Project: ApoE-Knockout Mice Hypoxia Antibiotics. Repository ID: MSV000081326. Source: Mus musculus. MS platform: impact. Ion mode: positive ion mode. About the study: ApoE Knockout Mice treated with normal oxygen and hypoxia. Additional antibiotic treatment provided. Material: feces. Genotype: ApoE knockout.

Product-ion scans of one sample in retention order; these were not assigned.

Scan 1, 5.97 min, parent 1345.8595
abundant (over 30%) at m/z 186.0756, 204.0847, 366.1407.
less abundant (10 to 30%) at m/z 205.0905, 367.1446.
low abundance (up to 10%) at m/z 126.0542, 138.0564, 168.0675, 187.0407, 187.0838, 237.7749, 282.2638, 367.0964, 642.1886, 654.6411, 656.6234, 742.5386, 782.5496.

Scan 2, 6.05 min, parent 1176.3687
abundant (over 30%) at m/z 146.9820, 184.0732, 782.5652, 808.5844.
less abundant (10 to 30%) at m/z 184.0422, 577.5157, 599.4937, 723.4949, 747.5389, 751.4852, 760.5792, 782.4614, 783.5721, 784.5671, 806.5682, 809.5878, 810.5932.
low abundance (up to 10%) at m/z 185.0764.

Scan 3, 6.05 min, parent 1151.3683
abundant (over 30%) at m/z 184.0741, 782.5663.
less abundant (10 to 30%) at m/z 146.9808, 185.0750, 204.0877, 600.5031, 723.4948, 724.5053, 760.5859, 761.5892, 783.5667.
low abundance (up to 10%) at m/z 86.0936, 274.0842, 577.5150, 599.5005, 762.5759, 768.5489, 784.5697.

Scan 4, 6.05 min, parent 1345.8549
abundant (over 30%) at m/z 186.0766, 204.0860, 366.1395.
less abundant (10 to 30%) at m/z 126.0523, 144.0641, 168.0636, 367.1397, 782.5696.
low abundance (up to 10%) at m/z 97.0324, 138.0555, 169.0682, 187.0800, 205.0894, 366.2265, 368.1366, 620.6522, 656.6118, 783.5697.

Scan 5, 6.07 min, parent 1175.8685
abundant (over 30%) at m/z 184.0739, 782.5696, 783.5658.
less abundant (10 to 30%) at m/z 146.9817, 599.4934, 723.4893, 724.4930, 806.5623, 807.5637, 808.5790, 810.6044.
low abundance (up to 10%) at m/z 577.5094, 578.5079, 600.5029, 749.5140, 775.6096, 780.5275, 788.5826.

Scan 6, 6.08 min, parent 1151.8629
abundant (over 30%) at m/z 184.0741, 782.5649.
less abundant (10 to 30%) at m/z 146.9825, 577.5276, 723.4956, 760.5889, 783.5667.
low abundance (up to 10%) at m/z 185.0801, 198.0925, 366.1379, 578.5298, 599.5032, 709.4819, 724.4921, 761.5815, 762.5991, 769.5525, 783.4865.

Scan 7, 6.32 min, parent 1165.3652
abundant (over 30%) at m/z 146.9800, 184.0740, 599.4979, 723.4868, 782.5623, 783.5673.
less abundant (10 to 30%) at m/z 577.5234, 600.4976, 724.4993, 725.4982, 760.5763, 761.5839, 784.5830, 808.5857.
low abundance (up to 10%) at m/z 204.0900, 751.5192, 768.5399, 785.5800.

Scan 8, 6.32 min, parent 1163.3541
abundant (over 30%) at m/z 146.9809, 184.0725, 782.5661, 783.5674.
less abundant (10 to 30%) at m/z 599.4966, 723.4931, 724.4969, 768.5519, 784.5775, 810.6037.
low abundance (up to 10%) at m/z 86.0968, 184.0333, 600.5051, 760.5787, 761.5839, 785.5784, 786.5936, 808.5876.

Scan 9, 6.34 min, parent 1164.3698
abundant (over 30%) at m/z 184.0725, 782.5698.
less abundant (10 to 30%) at m/z 146.9800, 599.5020, 723.4921, 724.4969, 760.5814, 783.5785.
low abundance (up to 10%) at m/z 186.0785, 198.0939, 204.0866, 577.5193, 725.5045, 749.5120, 761.5980, 780.5573, 784.5679, 809.5921.

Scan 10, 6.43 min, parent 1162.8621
abundant (over 30%) at m/z 184.0727, 782.5661.
less abundant (10 to 30%) at m/z 146.9809, 599.5018, 723.4962, 760.5795, 783.5677, 784.5769.
low abundance (up to 10%) at m/z 86.0995, 185.0785, 577.5211, 625.5372, 724.4920, 768.5526, 786.6042, 789.6304, 806.5668, 808.5798.

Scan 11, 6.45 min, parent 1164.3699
abundant (over 30%) at m/z 184.0729, 782.5630.
less abundant (10 to 30%) at m/z 146.9831, 599.5036, 600.4998, 723.4974, 760.5936, 783.5662, 784.5710, 808.5744.
low abundance (up to 10%) at m/z 198.0863, 577.5074, 623.5034, 761.5906, 762.6017, 782.4758, 786.5996, 810.6025.

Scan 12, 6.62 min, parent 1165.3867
abundant (over 30%) at m/z 184.0730.
less abundant (10 to 30%) at m/z 146.9830, 599.4990, 723.4890, 782.5659, 783.5644.
low abundance (up to 10%) at m/z 124.9991, 185.0783, 577.5134, 600.5096, 724.4919, 725.4982, 760.5764, 781.5554, 784.5712, 786.6075, 806.5645, 811.6021.

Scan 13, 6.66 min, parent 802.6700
abundant (over 30%) at m/z 184.0738.
less abundant (10 to 30%) at m/z 146.9809, 623.4983.
low abundance (up to 10%) at m/z 185.0777, 601.5165, 622.6102, 624.5016, 747.4926.

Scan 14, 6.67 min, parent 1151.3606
abundant (over 30%) at m/z 184.0730, 782.5670.
less abundant (10 to 30%) at m/z 146.9807, 723.4865, 760.5809, 761.5851.
low abundance (up to 10%) at m/z 86.0986, 111.0438, 125.0113, 185.0721, 577.5392, 599.5029, 721.4787, 756.5331, 761.5378, 762.6009, 783.5715, 784.5613.

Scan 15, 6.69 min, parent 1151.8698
abundant (over 30%) at m/z 184.0736.
less abundant (10 to 30%) at m/z 146.9797, 723.4885, 760.5930, 761.5843, 782.5701, 783.5724.
low abundance (up to 10%) at m/z 86.0939, 137.1299, 185.0739, 191.8410, 577.5095, 599.4968, 724.4877, 725.5015, 749.4824, 774.5959, 809.5698.

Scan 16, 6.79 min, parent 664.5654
abundant (over 30%) at m/z 664.5671.
less abundant (10 to 30%) at m/z 83.0832, 109.0982, 195.0012, 216.1396, 299.2633, 311.2928, 360.3192, 523.4673, 549.9472, 600.5638, 602.5714.
low abundance (up to 10%) at m/z 185.0809, 268.2774, 283.2946, 312.3000, 335.3125, 601.5707.

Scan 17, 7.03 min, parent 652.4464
abundant (over 30%) at m/z 218.1540, 435.2991, 436.3048.
less abundant (10 to 30%) at m/z 219.1586.
low abundance (up to 10%) at m/z 133.0864, 133.8778, 162.0918, 166.9704, 178.1215, 203.1319, 252.2706, 264.2669, 265.2655, 282.2825, 296.2394, 300.2976, 436.2156, 437.3089.

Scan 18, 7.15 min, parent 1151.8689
abundant (over 30%) at m/z 184.0728, 782.5663.
less abundant (10 to 30%) at m/z 146.9805, 185.0800, 599.4956, 723.4948, 724.4989, 760.5873, 761.5862, 783.5654.
low abundance (up to 10%) at m/z 578.4769, 601.4998, 697.4714, 757.5565, 762.5970, 782.4766, 784.5818, 809.5886.

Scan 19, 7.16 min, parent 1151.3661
abundant (over 30%) at m/z 184.0738, 782.5693.
less abundant (10 to 30%) at m/z 723.4805, 724.4858, 760.5866, 783.5750.
low abundance (up to 10%) at m/z 86.0940, 146.9816, 185.0761, 198.0874, 551.4954, 577.5124, 599.4982, 723.4122, 761.5927, 782.4552, 784.5737, 1058.7556.

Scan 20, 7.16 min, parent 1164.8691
abundant (over 30%) at m/z 184.0733, 782.5678.
less abundant (10 to 30%) at m/z 146.9828, 185.0801, 599.5077, 723.4958, 724.4907, 760.5818, 783.5716, 808.5818.
low abundance (up to 10%) at m/z 86.0984, 577.5094, 761.5931, 782.4078, 784.5463, 784.5864, 788.6105, 809.5937.

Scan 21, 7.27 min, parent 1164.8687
abundant (over 30%) at m/z 184.0730, 760.5847, 782.5685.
less abundant (10 to 30%) at m/z 146.9822, 185.0752, 723.4977, 761.5861, 783.5699, 786.6013, 809.5903.
low abundance (up to 10%) at m/z 86.0978, 599.4266, 600.4969, 749.5023, 762.5872, 789.6061, 808.5771, 810.5998.

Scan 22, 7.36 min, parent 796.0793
abundant (over 30%) at m/z 146.9823, 184.0730.
less abundant (10 to 30%) at m/z 124.9979, 133.0863, 191.1907, 509.8438, 577.5259, 599.4949, 737.4910, 782.5721.
low abundance (up to 10%) at m/z 86.0977, 115.0751, 162.9497, 175.1295, 198.0972, 267.2748, 339.2509, 615.5385.

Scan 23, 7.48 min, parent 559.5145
abundant (over 30%) at m/z 559.5167.
low abundance (up to 10%) at m/z 190.1211.

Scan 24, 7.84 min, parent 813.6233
abundant (over 30%) at m/z 184.0725.
less abundant (10 to 30%) at m/z 146.9823, 185.0752.
low abundance (up to 10%) at m/z 103.0712, 133.0862, 148.9863, 264.2733, 282.2929, 464.2344, 605.5560, 607.5507, 750.5038, 751.5223, 752.5202, 810.5869, 811.5959.

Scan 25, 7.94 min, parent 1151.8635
abundant (over 30%) at m/z 184.0735.
less abundant (10 to 30%) at m/z 146.9799, 760.5895, 761.5922, 782.5653, 783.5690.
low abundance (up to 10%) at m/z 86.0979, 87.1021, 164.9908, 599.4949, 697.4929, 723.4964, 724.4966, 756.5518, 762.5762, 783.4917, 784.5743, 785.5919.

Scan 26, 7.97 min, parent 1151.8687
abundant (over 30%) at m/z 184.0741.
less abundant (10 to 30%) at m/z 723.4914, 760.5802, 782.5634, 783.5673.
low abundance (up to 10%) at m/z 146.9852, 185.0772, 573.4908, 577.5197, 599.4951, 724.5040, 756.5480, 761.5839, 784.5646.

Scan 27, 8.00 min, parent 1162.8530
abundant (over 30%) at m/z 184.0733, 782.5657, 783.5689.
less abundant (10 to 30%) at m/z 146.9821, 185.0757, 599.5006, 723.4942, 724.4987, 760.5858, 784.5769.
low abundance (up to 10%) at m/z 86.0963, 164.9919, 198.0897, 577.5212, 600.5043, 786.5937, 808.5790, 809.5784.
